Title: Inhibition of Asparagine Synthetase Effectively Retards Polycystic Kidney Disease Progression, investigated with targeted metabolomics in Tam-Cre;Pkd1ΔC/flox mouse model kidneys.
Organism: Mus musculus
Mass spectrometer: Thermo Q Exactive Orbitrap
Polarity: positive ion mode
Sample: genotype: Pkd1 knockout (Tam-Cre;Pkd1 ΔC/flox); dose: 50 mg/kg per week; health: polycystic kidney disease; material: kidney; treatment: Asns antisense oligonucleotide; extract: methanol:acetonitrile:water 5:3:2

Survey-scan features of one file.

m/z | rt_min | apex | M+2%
276.158 | 0.69 | 6.1e5 | -
152.057 | 0.69 | 5.4e5 | -
233.059 | 0.69 | 5.2e5 | -
205.120 | 0.69 | 5.1e5 | -
145.050 | 0.69 | 5.0e5 | -
277.103 | 0.69 | 4.9e5 | -
320.091 | 0.69 | 4.8e5 | -
260.160 | 0.69 | 4.8e5 | -
152.054 | 0.69 | 4.7e5 | -
258.054 | 0.69 | 4.7e5 | -
271.140 | 0.69 | 4.7e5 | -
174.087 | 0.69 | 4.6e5 | -
278.572 | 0.69 | 4.5e5 | -
180.102 | 0.69 | 4.4e5 | -
243.183 | 0.69 | 4.3e5 | -
77.023 | 0.69 | 4.1e5 | -
255.134 | 0.69 | 4.0e5 | -
362.086 | 0.69 | 3.9e5 | -
247.042 | 0.69 | 3.7e5 | -
738.174 | 0.69 | 3.7e5 | -
246.145 | 0.69 | 3.7e5 | -
174.149 | 0.69 | 3.6e5 | -
186.106 | 0.69 | 3.6e5 | -
184.060 | 0.69 | 3.5e5 | -
173.092 | 0.69 | 3.5e5 | -
136.062 | 0.69 | 3.4e5 | -
277.096 | 0.69 | 3.3e5 | -
219.097 | 0.69 | 3.1e5 | -
304.150 | 0.69 | 3.1e5 | -
298.115 | 0.69 | 3.0e5 | -
177.055 | 0.69 | 3.0e5 | -
148.097 | 0.69 | 2.8e5 | -
194.117 | 0.69 | 2.7e5 | -
186.076 | 0.69 | 2.6e5 | -
212.103 | 0.69 | 2.6e5 | -
152.071 | 0.69 | 2.5e5 | -
174.076 | 0.69 | 2.5e5 | -
88.022 | 0.69 | 2.4e5 | -
222.097 | 0.69 | 2.4e5 | -
260.197 | 0.69 | 2.3e5 | -
227.102 | 0.69 | 1.6e5 | -
556.138 | 0.69 | 1.4e5 | -
170.081 | 0.69 | 1.1e5 | -
267.134 | 0.69 | 1.5e6 | -
203.139 | 0.69 | 1.2e6 | -
219.134 | 0.69 | 1.2e6 | -
305.128 | 0.69 | 1.1e6 | -
202.119 | 0.69 | 1.1e6 | -
202.078 | 0.69 | 1.1e6 | -
153.041 | 0.69 | 1.1e6 | -
314.091 | 0.69 | 9.8e5 | -
284.099 | 0.69 | 9.2e5 | -
276.144 | 0.69 | 9.0e5 | -
136.076 | 0.69 | 8.8e5 | -
192.032 | 0.69 | 8.4e5 | -
261.144 | 0.69 | 8.0e5 | -
87.100 | 0.69 | 7.5e5 | -
247.129 | 0.69 | 7.4e5 | -
318.191 | 0.69 | 7.3e5 | -
233.150 | 0.69 | 7.2e5 | -
148.043 | 0.69 | 6.5e5 | -
349.117 | 0.69 | 6.4e5 | -
195.123 | 0.69 | 6.3e5 | -
104.053 | 0.69 | 6.2e5 | -
115.050 | 0.69 | 5.9e5 | -
251.069 | 0.69 | 5.8e5 | -
190.119 | 0.69 | 5.4e5 | -
231.170 | 0.69 | 5.2e5 | -
113.035 | 0.69 | 5.2e5 | -
215.016 | 0.69 | 5.1e5 | -
710.077 | 0.69 | 5.0e5 | -
169.036 | 0.69 | 4.9e5 | -
262.128 | 0.69 | 4.7e5 | -
213.123 | 0.69 | 4.5e5 | -
701.988 | 0.69 | 4.2e5 | -
433.105 | 0.69 | 4.2e5 | -
153.066 | 0.69 | 4.2e5 | -
396.699 | 0.69 | 4.1e5 | -
261.058 | 0.69 | 4.0e5 | -
146.027 | 0.69 | 3.8e5 | -
133.099 | 0.69 | 3.7e5 | -
276.180 | 0.69 | 3.7e5 | -
217.154 | 0.69 | 3.6e5 | -
189.087 | 0.69 | 3.5e5 | -
257.117 | 0.69 | 3.4e5 | -
233.113 | 0.69 | 3.2e5 | -
367.150 | 0.69 | 3.1e5 | -
85.028 | 0.69 | 2.8e5 | -
318.166 | 0.69 | 2.5e5 | -
114.055 | 0.69 | 2.4e5 | -
127.039 | 0.69 | 2.3e5 | -
756.677 | 0.69 | 2.3e5 | -
361.171 | 0.69 | 2.2e5 | -
338.102 | 0.69 | 2.0e5 | -
169.061 | 0.69 | 1.9e5 | -
217.105 | 0.70 | 1.3e6 | -
220.118 | 0.70 | 1.2e6 | -
260.106 | 0.70 | 5.4e5 | -
239.149 | 0.70 | 5.1e5 | -
828.256 | 0.70 | 4.2e5 | -
343.211 | 0.70 | 3.7e5 | -
182.985 | 0.70 | 3.5e5 | -
173.079 | 0.70 | 2.0e5 | -
143.034 | 0.70 | 1.9e5 | -
128.071 | 0.70 | 1.2e5 | -
172.977 | 0.70 | 1.0e6 | -
261.131 | 0.70 | 8.8e5 | -
111.020 | 0.70 | 6.4e5 | -
110.020 | 0.70 | 5.4e5 | -
90.526 | 0.70 | 5.2e5 | -
89.507 | 0.70 | 4.7e5 | -
99.512 | 0.70 | 4.4e5 | -
709.935 | 0.70 | 2.7e5 | -
141.959 | 0.70 | 2.2e5 | -
284.207 | 0.70 | 2.2e5 | -
100.510 | 0.70 | 2.2e5 | -
81.521 | 0.70 | 1.5e5 | -
425.214 | 0.70 | 1.4e5 | -
154.990 | 0.70 | 1.3e5 | -
98.512 | 0.71 | 1.5e6 | -
148.004 | 0.71 | 8.5e5 | -
175.942 | 0.71 | 2.1e5 | -
305.157 | 0.71 | 1.8e5 | -
127.025 | 0.71 | 1.6e5 | -
240.181 | 0.71 | 1.4e5 | -
214.051 | 0.71 | 1.3e5 | -
405.238 | 0.71 | 1.3e5 | -
163.978 | 0.71 | 1.2e5 | -
365.105 | 0.71 | 1.0e5 | -
213.026 | 0.71 | 1.0e5 | -
86.060 | 0.71 | 7.8e4 | -
378.069 | 0.71 | 7.7e4 | -
211.941 | 0.71 | 7.2e4 | -
223.999 | 0.71 | 7.2e4 | -
116.034 | 0.71 | 7.1e4 | -
186.054 | 0.71 | 6.5e4 | -
135.048 | 0.71 | 6.0e4 | -
84.045 | 0.71 | 6.7e5 | -
195.003 | 0.71 | 1.9e5 | -
474.069 | 0.71 | 1.5e5 | -
201.927 | 0.71 | 1.4e5 | -
169.986 | 0.71 | 1.3e5 | -
255.232 | 0.71 | 1.2e5 | -
220.968 | 0.71 | 1.2e5 | -
124.039 | 0.71 | 1.0e5 | -
386.047 | 0.71 | 7.8e4 | -
173.021 | 0.71 | 8.6e5 | -
100.076 | 0.71 | 7.0e5 | -
298.035 | 0.71 | 1.1e5 | -
347.025 | 0.71 | 1.1e5 | -
275.053 | 0.71 | 7.7e4 | -
206.055 | 0.71 | 6.9e4 | -
185.960 | 0.71 | 5.5e4 | -
371.036 | 0.72 | 2.1e5 | -
140.011 | 0.72 | 1.4e5 | -
155.010 | 0.72 | 1.1e5 | -
113.000 | 0.72 | 5.1e5 | -
372.545 | 0.72 | 3.3e5 | -
246.170 | 0.72 | 2.6e5 | -
744.083 | 0.72 | 8.9e4 | -
85.076 | 0.72 | 6.3e4 | -
325.043 | 0.73 | 5.8e5 | -
560.079 | 0.73 | 1.5e5 | -
243.026 | 0.73 | 6.5e4 | -
229.907 | 0.73 | 9.5e4 | -
333.570 | 0.74 | 1.1e5 | -
283.175 | 0.74 | 2.2e5 | -
79.021 | 0.74 | 7.3e4 | -
130.159 | 0.75 | 1.0e5 | -
137.046 | 0.76 | 5.5e5 | -
142.948 | 0.76 | 8.7e4 | -
210.135 | 0.76 | 7.4e4 | -
148.043 | 0.77 | 1.3e5 | -
205.064 | 0.77 | 6.9e4 | -
166.053 | 0.77 | 6.7e4 | -
284.134 | 0.77 | 1.1e5 | -
159.028 | 0.77 | 6.3e4 | -
203.975 | 0.77 | 5.6e4 | -
448.291 | 0.78 | 3.4e5 | -
236.998 | 0.78 | 1.1e5 | -
176.952 | 0.78 | 5.7e4 | -
172.956 | 0.78 | 7.4e5 | -
174.957 | 0.78 | 1.8e5 | -
131.930 | 0.78 | 1.2e5 | -
175.955 | 0.78 | 8.9e4 | -
174.953 | 0.79 | 2.4e5 | -
149.940 | 0.79 | 9.9e4 | -
167.013 | 0.79 | 7.6e4 | -
110.522 | 0.80 | 8.9e4 | -
90.008 | 0.80 | 7.8e4 | -
159.113 | 0.80 | 5.9e4 | -
99.014 | 0.80 | 2.0e5 | -
88.076 | 0.80 | 1.6e5 | -
127.979 | 0.80 | 1.3e5 | -
105.520 | 0.80 | 1.3e5 | -
113.071 | 0.80 | 8.9e4 | -
450.019 | 0.80 | 7.2e4 | -
117.102 | 0.80 | 5.9e4 | -
428.037 | 0.80 | 6.0e5 | -
134.039 | 0.80 | 8.6e4 | -
